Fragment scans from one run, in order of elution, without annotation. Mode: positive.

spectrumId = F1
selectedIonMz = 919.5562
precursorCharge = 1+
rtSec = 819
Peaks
m=919.5642 i=100
m=641.2940 i=36
m=640.2836 i=20
m=901.5510 i=19
m=623.2503 i=18
m=902.5632 i=17
m=591.2605 i=16
m=622.2723 i=12
m=642.2921 i=10
m=639.2678 i=7
m=625.2637 i=7
m=609.2704 i=6
m=624.2585 i=6
m=621.2709 i=5
m=592.2637 i=5
m=887.5679 i=5
m=553.2797 i=5
m=859.5671 i=5
m=903.5747 i=4
m=581.2731 i=3
m=537.2475 i=3
m=900.5581 i=3
m=875.5648 i=3
m=552.2639 i=3
m=888.5628 i=3
m=626.2695 i=3
m=677.2971 i=3
m=860.5653 i=3
m=607.2563 i=2
m=565.2458 i=2
m=578.2882 i=2
m=832.5565 i=2
m=563.2643 i=2
m=551.2612 i=2
m=538.2573 i=1
m=610.2726 i=1

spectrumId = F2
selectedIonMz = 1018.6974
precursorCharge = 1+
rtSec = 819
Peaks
m=1018.6951 i=100
m=1000.6885 i=27
m=843.5771 i=25
m=680.3439 i=18
m=1001.6925 i=15
m=844.5806 i=10
m=958.6415 i=9
m=871.5707 i=7
m=845.5922 i=6
m=722.3954 i=6
m=681.3471 i=5
m=959.6452 i=5
m=679.3371 i=4
m=872.5710 i=3
m=355.2817 i=3
m=565.2798 i=3
m=740.2147 i=3
m=740.4147 i=3
m=846.5980 i=2
m=593.2787 i=2
m=723.3979 i=2
m=681.2183 i=1
m=637.2276 i=1
m=567.2982 i=1
m=741.3033 i=1
m=591.4157 i=1
m=933.5601 i=1
m=593.4415 i=1
m=739.3638 i=1
m=709.2117 i=1
m=721.3793 i=1
m=566.2864 i=1
m=592.2710 i=1
m=515.4292 i=1
m=741.4149 i=1
m=594.2778 i=1

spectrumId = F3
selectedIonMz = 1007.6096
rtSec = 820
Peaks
m=504.5137 i=100
m=1007.6064 i=93
m=729.3138 i=18
m=505.5169 i=15
m=266.2840 i=10
m=730.3151 i=6
m=965.6016 i=6
m=111.9563 i=5
m=947.5886 i=3
m=728.3123 i=3
m=112.0677 i=3
m=503.4994 i=3
m=966.6040 i=2
m=502.4966 i=2
m=948.5903 i=2

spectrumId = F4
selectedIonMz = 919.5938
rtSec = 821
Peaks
m=641.2955 i=100
m=591.2597 i=50
m=640.2778 i=49
m=623.2477 i=43
m=901.5486 i=42
m=642.2989 i=30
m=902.5590 i=29
m=622.2750 i=19
m=609.2717 i=19
m=887.5712 i=17
m=553.2783 i=17
m=639.2560 i=16
m=581.2770 i=16
m=592.2633 i=14
m=859.5698 i=14
m=552.2693 i=14
m=625.2606 i=13
m=624.2501 i=12
m=677.2930 i=12
m=888.5668 i=11
m=551.2644 i=10
m=537.2503 i=8
m=621.2551 i=8
m=860.5732 i=7
m=565.2494 i=7
m=832.5611 i=6
m=678.2983 i=6
m=610.2714 i=6
m=608.2584 i=5
m=607.2543 i=5
m=831.5729 i=5
m=903.5769 i=5
m=875.5579 i=4
m=554.2807 i=4
m=578.2910 i=4
m=605.2344 i=4

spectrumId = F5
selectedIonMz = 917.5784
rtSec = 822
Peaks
m=639.2477 i=100
m=640.2488 i=32
m=621.2510 i=32
m=551.2651 i=28
m=622.2455 i=11
m=552.2704 i=10
m=638.2707 i=7
m=899.5582 i=7
m=900.5554 i=5
m=71.0246 i=5
m=71.0288 i=3
m=830.5660 i=3
m=607.2477 i=3
m=885.5431 i=2
m=605.2379 i=2

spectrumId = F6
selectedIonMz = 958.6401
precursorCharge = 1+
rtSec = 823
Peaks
m=958.6391 i=100
m=680.3451 i=29
m=843.5765 i=9
m=679.3380 i=7
m=681.3441 i=6
m=663.2830 i=5
m=681.2972 i=5
m=844.5784 i=4
m=845.5944 i=2
m=567.2991 i=2
m=593.2792 i=2
m=565.2838 i=1
m=647.2306 i=1
m=871.5784 i=1
m=846.5922 i=1
m=606.3114 i=1
m=455.4302 i=1
m=872.5738 i=1
m=898.6101 i=1
m=678.2268 i=1
m=648.2316 i=1
m=643.1547 i=1
m=723.9664 i=1

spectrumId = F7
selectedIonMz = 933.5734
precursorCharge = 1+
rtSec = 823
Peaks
m=933.5660 i=100
m=915.5616 i=66
m=637.2662 i=62
m=655.2739 i=44
m=916.5659 i=37
m=567.2601 i=27
m=638.2704 i=19
m=656.2800 i=13
m=828.5532 i=13
m=857.5568 i=12
m=550.2556 i=12
m=653.2122 i=12
m=623.2523 i=10
m=654.2127 i=10
m=568.2650 i=10
m=654.3214 i=10
m=901.5452 i=9
m=639.2819 i=9
m=619.2529 i=8
m=549.2503 i=7
m=621.2723 i=6
m=829.5589 i=6
m=551.2670 i=6
m=858.5603 i=6
m=902.5443 i=5
m=636.2598 i=5
m=652.2137 i=5
m=605.2343 i=5
m=506.2655 i=4
m=846.5683 i=3
m=653.3146 i=3
m=593.2366 i=3
m=640.2762 i=3
m=883.5206 i=3
m=595.2493 i=3
m=866.6540 i=3

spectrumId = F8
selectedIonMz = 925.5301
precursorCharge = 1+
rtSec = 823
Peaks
m=560.2270 i=100
m=647.2333 i=77
m=603.2432 i=60
m=602.2374 i=55
m=646.2269 i=49
m=561.2294 i=33
m=838.5242 i=28
m=629.2241 i=27
m=648.2338 i=27
m=516.2374 i=21
m=925.5361 i=19
m=587.2140 i=18
m=619.2397 i=17
m=839.5258 i=17
m=604.2470 i=16
m=543.2255 i=15
m=588.2172 i=12
m=630.2245 i=10
m=575.2510 i=9
m=544.2266 i=8
m=555.1890 i=7
m=620.2415 i=7
m=628.2147 i=7
m=517.2393 i=6
m=556.1907 i=6
m=794.5381 i=5
m=589.2134 i=5
m=559.2184 i=5
m=795.5331 i=4
m=576.2498 i=4
m=261.1097 i=3
m=66.9150 i=3
m=881.5382 i=3
m=645.2510 i=3
m=71.9146 i=3
m=67.0267 i=2

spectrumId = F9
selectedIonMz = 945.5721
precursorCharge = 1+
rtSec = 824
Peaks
m=667.2759 i=100
m=945.5729 i=52
m=649.2656 i=40
m=668.2792 i=31
m=650.2698 i=12
m=607.2559 i=12
m=625.2661 i=8
m=927.5612 i=7
m=885.5528 i=6
m=666.2700 i=5
m=886.5552 i=4
m=928.5642 i=3
m=608.2610 i=3
m=105.0627 i=3
m=626.2697 i=2
m=903.5601 i=2

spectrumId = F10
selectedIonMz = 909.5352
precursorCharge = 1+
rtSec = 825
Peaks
m=631.2362 i=100
m=630.2292 i=41
m=632.2405 i=36
m=613.2287 i=28
m=614.2321 i=11
m=553.2082 i=8
m=629.2222 i=8
m=571.2188 i=6
m=558.2100 i=4
m=572.2224 i=3
m=554.2100 i=3
m=599.2165 i=2

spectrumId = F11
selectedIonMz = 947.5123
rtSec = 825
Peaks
m=669.2627 i=100
m=651.2465 i=61
m=637.2296 i=59
m=668.1909 i=57
m=609.1943 i=52
m=821.5206 i=35
m=543.2244 i=33
m=887.4901 i=32
m=670.2597 i=31
m=521.2166 i=24
m=822.5248 i=22
m=619.2184 i=21
m=667.2756 i=20
m=929.5410 i=20
m=668.2941 i=19
m=610.1991 i=18
m=638.2326 i=18
m=581.2440 i=18
m=652.2510 i=17
m=888.5007 i=16
m=650.2700 i=15
m=565.2042 i=15
m=915.5300 i=13
m=544.2256 i=11
m=522.2188 i=9
m=930.5491 i=9
m=608.2600 i=8
m=916.5375 i=8
m=649.2646 i=7
m=620.2252 i=6
m=566.2081 i=6
m=582.2404 i=6
m=591.2269 i=4
m=626.2693 i=4
m=903.5650 i=3
m=625.2546 i=3

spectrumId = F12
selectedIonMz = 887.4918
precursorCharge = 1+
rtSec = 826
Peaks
m=609.1931 i=100
m=610.1978 i=39
m=887.4819 i=28
m=591.2609 i=11
m=609.2722 i=10
m=563.2148 i=5
m=535.1577 i=5
m=610.2852 i=4
m=592.2649 i=4
m=627.2078 i=3
m=608.2608 i=2
m=564.2162 i=2
m=608.1860 i=2
m=669.2488 i=2

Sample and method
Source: Desmonostoc muscorum
MS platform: Q Exactive Focus
Preparation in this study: SPE fractionation with n-hexane, ethyl acetate and methanol; analysed on a Q Exactive Focus.
This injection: material: cyanobacterial biomass extract; strain: LEGE 12446; method: Q Exactive Focus
Study: Desmonostoc muscorum LEGE 12446
Tags: Cyanobacteria, Natural Products
Accession: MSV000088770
